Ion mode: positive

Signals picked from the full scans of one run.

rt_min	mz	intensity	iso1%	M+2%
0.20	186.992	4.9e1	-	-
0.26	114.971	3.4e1	-	-
0.32	186.980	8.1e1	-	-
0.43	297.101	3.6e1	-	-
0.48	139.997	4.5e1	-	-
0.58	139.997	4.5e1	-	-
0.58	154.978	3.6e1	-	-
0.65	184.999	1.1e2	-	-
0.75	414.904	1.1e2	-	-
0.75	560.869	5.9e1	-	-
0.75	313.945	4.2e1	-	-
0.75	346.904	3.8e1	-	-
0.77	198.949	8.4e2	24	24
0.77	458.882	8.3e2	-	-
0.77	110.012	6.7e2	-	-
0.77	474.861	5.5e2	10	-
0.77	344.896	4.6e2	-	-
0.77	442.905	4.4e2	37	-
0.77	588.848	4.2e2	-	-
0.77	572.870	4.0e2	43	41
0.77	125.994	3.9e2	-	-
0.77	328.918	3.7e2	20	20
0.77	111.019	2.2e2	-	-
0.77	460.884	2.1e2	-	-
0.77	112.015	2.0e2	-	-
0.77	604.825	1.5e2	-	-
0.77	558.888	1.3e2	-	-
0.77	686.857	1.3e2	-	-
0.77	398.932	1.2e2	-	-
0.77	426.928	9.8e1	-	-
0.77	183.976	9.8e1	-	-
0.77	151.046	8.2e1	-	-
0.77	400.931	8.0e1	-	-
0.77	656.893	7.6e1	-	-
0.77	399.931	7.1e1	-	-
0.77	218.927	6.9e1	-	-
0.77	576.864	6.0e1	-	-
0.77	427.927	5.1e1	-	-
0.77	129.048	4.0e1	-	-
0.77	608.837	3.8e1	-	-
0.78	214.928	9.3e2	-	-
0.78	146.172	4.8e2	-	-
0.78	182.974	3.2e2	-	-
0.78	224.003	2.1e2	-	-
0.78	590.853	1.3e2	-	-
0.78	129.148	1.2e2	-	-
0.78	239.982	1.1e2	-	-
0.78	314.935	3.6e1	-	-
0.88	120.074	3.8e1	-	-
0.90	102.061	1.1e2	-	-
0.90	159.087	8.3e1	-	-
0.92	455.143	3.4e2	19	-
0.95	247.059	2.1e2	-	-
0.95	264.038	1.1e2	-	-
0.97	476.040	7.5e2	15	21
0.97	396.078	7.3e2	-	-
0.97	116.076	4.8e2	-	-
0.97	244.108	4.3e2	-	-
0.97	818.169	3.9e2	36	-
0.97	490.205	3.6e2	-	-
0.97	383.103	2.5e2	-	-
0.97	802.192	2.2e2	-	-
0.97	182.043	2.0e2	-	-
0.97	899.106	1.1e2	-	-
0.97	348.090	1.1e2	-	-
0.97	127.047	8.3e1	-	-
0.97	115.047	6.3e1	-	-
0.97	145.060	5.3e1	-	-
0.97	157.024	5.0e1	-	-
0.97	143.044	4.5e1	-	-
0.99	381.099	1.4e3	-	-
0.99	836.143	3.5e2	33	-
0.99	130.094	1.3e2	-	-
0.99	700.092	1.3e2	-	-
0.99	704.083	4.1e1	-	-
0.99	955.038	3.9e1	-	-
1.00	118.094	1.8e2	-	-
1.00	513.999	1.5e2	-	-
1.00	515.123	8.1e1	-	-
1.00	499.143	4.9e1	-	-
1.00	605.110	4.3e1	-	-
1.00	686.097	3.5e1	-	-
1.02	263.030	7.6e2	-	-
1.02	277.049	2.2e2	9	-
1.02	265.032	9.5e1	-	-
1.02	261.074	4.4e1	-	-
1.02	451.073	3.8e1	-	-
1.05	535.090	6.8e1	-	-
1.07	533.098	1.4e2	-	-
1.12	308.109	4.3e2	17	-
1.12	172.988	3.6e1	-	-
1.16	394.012	3.9e1	-	-
1.16	264.030	3.6e1	-	-
1.17	309.111	6.1e1	-	-
1.17	415.028	4.8e1	-	-
1.17	336.991	4.7e1	-	-
1.17	322.990	3.6e1	-	-
1.19	324.990	2.5e2	12	38
1.19	397.019	1.7e2	-	-
1.19	231.990	1.1e2	-	-
1.19	399.012	7.8e1	-	-
1.19	277.989	7.1e1	-	-
1.19	321.983	6.4e1	-	-
1.21	233.984	4.8e1	-	-
1.21	236.968	4.0e1	-	-
1.22	494.004	3.8e1	-	-
1.26	469.037	3.9e1	-	-
1.31	143.969	1.3e2	8	53
1.31	101.972	4.9e1	-	-
1.31	141.008	4.5e1	-	-
1.31	327.005	4.3e1	-	-
1.33	409.016	3.7e1	-	-
1.33	141.968	3.7e1	-	-
1.33	243.994	3.5e1	-	-
1.34	184.997	6.0e1	-	-
1.34	174.088	4.8e1	-	-
1.36	130.095	2.7e2	-	-
1.36	118.094	2.0e2	-	-
1.36	718.075	1.7e2	24	-
1.36	462.025	5.5e1	-	-
1.39	187.998	4.7e1	-	-
1.41	169.047	1.0e2	-	-
1.46	150.068	1.2e2	-	-
1.46	261.075	3.8e1	-	-
1.48	308.107	1.1e3	31	17
1.48	159.983	7.9e1	-	-
1.48	133.043	6.0e1	-	-
1.48	341.023	3.4e1	-	-
1.50	664.159	1.7e2	-	-
1.50	157.984	1.6e2	-	-
1.50	179.060	1.3e2	-	-
1.50	123.064	7.6e1	-	-
1.51	482.138	9.1e1	-	-
1.51	309.002	3.7e1	-	-
1.53	745.183	2.7e2	-	-
1.53	718.070	6.1e1	-	-
1.53	733.092	4.3e1	-	-
1.53	688.041	3.9e1	-	-
1.55	948.100	6.3e1	-	-
1.55	969.037	5.6e1	-	-
1.55	414.044	5.3e1	-	-
1.55	686.049	4.1e1	-	-
1.56	358.119	1.4e3	-	-
1.56	931.078	4.9e2	37	68
1.56	875.157	2.0e2	-	-
1.56	928.068	2.0e2	56	-
1.56	360.120	1.9e2	-	-
1.56	438.083	1.7e2	-	-
1.56	198.056	1.6e2	-	-
1.56	197.062	1.4e2	-	-
1.56	476.041	1.3e2	-	-
1.56	935.076	1.3e2	-	-
1.56	396.078	1.3e2	-	-
1.56	146.073	1.2e2	-	-
1.56	276.020	8.1e1	-	-
1.56	700.065	8.1e1	-	-
1.56	851.108	4.8e1	-	-
1.56	498.007	4.8e1	26	-
1.56	468.000	4.3e1	-	-
1.58	494.004	4.3e2	20	56
1.58	497.992	6.6e1	-	-
1.58	702.061	5.0e1	-	-
1.58	251.982	3.9e1	-	-
1.58	460.052	3.6e1	-	-
1.58	533.014	3.6e1	-	-
1.60	411.034	1.4e2	-	-
1.60	732.090	1.3e2	-	-
1.60	178.048	5.3e1	-	-
1.60	458.040	3.4e1	-	-
1.60	735.089	3.4e1	-	-
1.63	261.076	6.1e1	-	-
1.65	277.050	1.7e2	-	-
1.65	263.034	5.6e1	-	-
1.68	130.057	1.9e2	-	-
1.68	392.036	5.7e1	-	-
1.68	302.000	5.2e1	-	-
1.68	231.988	4.8e1	-	-
1.70	213.977	3.1e2	-	-
1.70	255.006	2.9e2	16	-
1.70	256.993	2.0e2	-	-
1.70	366.120	7.3e1	-	-
1.75	326.988	1.7e2	-	-
1.75	215.973	1.3e2	-	-
1.75	228.981	9.8e1	-	-
1.77	169.986	4.5e1	-	-
1.80	143.969	1.5e2	-	-
1.80	141.968	3.8e1	-	-
1.82	186.980	4.3e1	-	-
1.85	141.004	4.4e1	-	-
1.87	424.127	5.2e2	21	9
1.87	158.972	3.9e1	-	-
1.90	320.113	1.6e2	-	-
1.90	182.092	1.4e2	-	-
1.92	613.195	2.6e2	-	-
1.92	215.994	1.9e2	-	-
1.92	101.031	1.6e2	-	-
1.92	292.998	1.1e2	-	-
1.92	172.003	1.1e2	-	-
1.92	484.148	1.0e2	-	-
1.92	413.046	5.4e1	-	-
1.92	411.030	4.4e1	-	-
1.92	615.203	3.8e1	-	-
1.94	307.098	3.3e2	48	-
2.01	121.072	2.1e2	-	-
2.01	343.107	6.0e1	-	-
2.02	508.021	2.3e2	-	-
2.02	510.021	1.5e2	-	-
2.02	210.076	1.4e2	-	-
2.02	372.138	1.3e2	-	-
2.02	192.062	6.8e1	-	-
2.02	160.090	5.5e1	-	-
2.04	470.136	9.2e1	18	-
2.06	147.057	7.1e1	-	-
2.06	496.148	5.8e1	-	-
2.07	132.109	3.0e2	8	-
2.07	496.156	7.4e1	-	-
2.07	152.066	6.5e1	-	-
2.07	184.997	5.9e1	-	-
2.07	522.235	4.9e1	-	-
2.11	158.974	5.3e1	-	-
2.13	145.965	7.6e1	-	-
2.13	141.004	5.9e1	-	-
2.14	184.999	6.9e1	-	-
2.16	101.973	5.0e1	-	-
2.19	410.151	4.6e1	-	-
2.26	145.962	6.3e1	-	-
2.28	321.068	1.3e2	-	-
2.30	176.982	6.0e1	-	-
2.30	303.102	3.4e1	-	-
2.31	141.974	4.4e1	-	-
2.33	538.159	3.4e2	29	-
2.33	145.965	7.0e1	-	-
2.36	500.146	1.3e2	27	-
2.40	380.134	4.0e1	-	-
2.41	209.056	1.6e2	-	-
2.41	146.073	1.6e2	-	-
2.41	522.043	1.1e2	-	-
2.41	224.090	6.7e1	-	-
2.41	129.047	3.8e1	-	-
2.45	226.085	3.5e2	-	-
2.48	355.078	5.2e1	-	-
2.50	306.059	3.8e1	-	-
2.55	186.977	5.0e1	-	-
2.58	120.086	6.0e2	-	-
2.58	240.064	3.1e2	-	-
2.58	236.145	1.0e2	-	-
2.64	141.006	4.6e1	-	-
2.69	161.074	6.7e1	-	-
2.72	220.132	1.3e2	-	-
2.82	417.160	1.7e2	-	-
2.82	205.112	7.6e1	-	-
2.82	139.998	3.8e1	-	-
2.87	536.054	3.6e2	-	-
2.87	188.124	1.8e2	-	-
2.87	538.052	1.7e2	34	34
2.87	220.098	1.6e2	-	-
2.87	492.121	8.5e1	-	-
2.87	219.066	3.6e1	-	-
2.91	101.972	3.9e1	-	-
2.94	184.999	5.0e1	-	-
2.94	186.965	3.6e1	-	-
2.98	310.179	6.4e1	29	-
2.99	117.968	6.9e1	-	-
3.01	130.074	1.3e2	-	-
3.01	157.987	5.8e1	-	-
3.03	115.972	1.4e2	-	-
3.06	298.115	2.7e2	-	-
3.09	100.515	1.2e2	-	-
3.13	342.123	8.4e2	-	-
3.13	478.008	7.7e2	-	-
3.13	180.062	7.4e2	-	-
3.13	899.089	1.6e2	-	-
3.13	392.166	8.5e1	-	-
3.13	450.002	4.7e1	-	-
3.15	324.113	5.2e2	-	-
3.15	162.051	3.2e2	-	-
3.15	481.015	9.3e1	-	-
3.15	918.115	5.0e1	-	-
3.15	316.969	4.6e1	-	-
3.15	145.061	3.7e1	-	-
3.23	188.081	4.5e2	-	-
3.23	205.110	3.3e2	-	-
3.25	191.046	1.5e2	-	-
3.25	138.989	3.7e1	-	-
3.26	117.969	6.2e1	-	-
3.28	143.969	1.2e2	-	-
3.30	141.968	3.5e1	-	-
3.32	277.183	3.0e2	-	-
3.32	186.976	5.5e1	-	-
3.32	140.965	3.9e1	-	-
3.33	100.515	1.2e2	-	-
3.35	158.972	6.3e1	-	-
3.35	141.004	4.0e1	-	-
3.40	414.183	2.2e3	-	-
3.40	415.193	4.7e2	-	-
3.40	416.187	3.5e2	-	-
3.40	253.129	3.1e2	-	-
3.40	998.161	2.7e2	-	-
3.40	184.127	1.4e2	-	-
3.40	259.141	6.4e1	-	-
3.42	369.132	9.8e2	-	-
3.42	202.138	4.6e2	-	-
3.42	498.201	4.4e2	-	-
3.42	817.221	3.0e2	-	-
3.42	208.078	2.1e2	-	-
3.42	209.073	1.1e2	-	-
3.42	506.027	1.1e2	-	-
3.42	371.131	9.1e1	-	-
3.42	449.093	5.7e1	-	-
3.42	874.152	4.8e1	-	-
3.42	401.128	4.2e1	-	-
3.42	239.064	3.8e1	-	-
3.42	189.063	3.6e1	-	-
3.43	130.073	5.1e2	16	-
3.43	505.017	4.2e2	-	-
3.43	507.017	2.3e2	33	28
3.43	422.050	8.5e1	-	-
3.43	546.050	4.6e1	-	-
3.43	425.057	3.9e1	-	-
3.50	184.998	4.8e1	18	-
3.52	143.969	1.1e2	-	-
3.55	369.139	5.9e1	-	-
3.57	757.265	8.2e2	37	-
3.57	449.135	8.6e1	-	-
3.59	278.188	4.9e1	-	-
3.60	611.197	1.6e2	-	-
3.60	158.973	6.4e1	-	-
3.62	101.973	3.5e1	-	-
3.64	145.964	5.7e1	-	-
3.66	141.004	4.6e1	-	-
3.71	369.139	6.8e1	-	-
3.76	595.202	2.0e3	30	-
3.76	433.138	1.5e3	-	-
3.76	1137.360	2.4e2	59	26
3.76	289.157	2.2e2	-	-
3.76	651.128	1.6e2	-	-
3.76	798.193	1.0e2	-	-
3.76	794.187	1.0e2	-	-
3.77	741.271	1.1e4	32	10
3.77	530.094	1.1e2	-	-
3.77	653.126	7.3e1	-	-
3.77	129.064	4.2e1	-	-
3.83	1343.423	2.7e2	-	-
3.83	1181.363	3.9e1	-	-
3.86	207.074	9.1e2	-	-
3.86	225.089	5.8e2	-	-
3.86	386.145	1.7e2	-	-
3.86	831.214	1.3e2	-	-
3.86	773.265	1.0e2	42	-
3.86	237.007	1.0e2	-	-
3.86	404.180	9.6e1	-	-
3.86	224.083	7.9e1	-	-
3.86	497.035	6.1e1	-	-
3.86	178.977	5.8e1	-	-
3.86	826.204	3.6e1	-	-
3.88	145.961	4.3e1	-	-
3.89	595.203	3.7e2	-	-
3.91	757.264	2.1e2	-	-
3.93	330.051	2.2e2	-	-
3.96	160.086	4.2e2	-	-
3.96	399.146	2.9e2	-	-
3.96	535.030	2.4e2	-	-
4.00	611.197	2.9e3	29	8
4.00	449.136	2.2e2	-	-
4.00	225.089	1.4e2	-	-
4.00	713.131	8.3e1	-	-
4.00	667.149	4.2e1	-	-
4.00	185.000	3.9e1	-	-
4.00	145.059	3.4e1	-	-
4.01	1257.427	2.2e2	62	26
4.01	505.056	3.8e1	-	-
4.05	207.152	1.7e2	-	-
4.05	145.966	4.5e1	-	-
4.05	191.155	3.6e1	-	-
4.06	140.964	3.7e1	-	-
4.10	141.970	3.5e1	-	-
4.11	757.263	3.2e2	39	-
4.11	186.974	4.3e1	-	-
4.13	510.217	3.7e1	-	-
4.17	1343.432	3.1e3	63	25
4.17	700.172	2.1e2	62	-
4.17	1181.374	1.5e2	68	-
4.17	1375.421	1.2e2	66	39
4.17	698.667	1.1e2	-	-
4.17	1342.432	8.4e1	-	-
4.17	1470.305	4.1e1	-	-
4.18	701.669	5.1e1	-	-
4.18	1359.417	3.9e1	93	-
4.20	172.108	1.7e2	-	-
4.20	1341.403	6.1e1	-	-
4.22	231.991	1.2e2	-	-
4.22	1373.435	1.2e2	65	-
4.22	621.078	8.3e1	-	-
4.22	323.128	6.5e1	-	-
4.23	325.076	1.8e2	-	-
4.25	193.062	2.8e2	-	-
4.28	433.139	1.1e3	-	-
4.28	623.157	5.1e2	-	-
4.28	1245.317	4.7e2	67	-
4.28	697.137	2.0e2	-	-
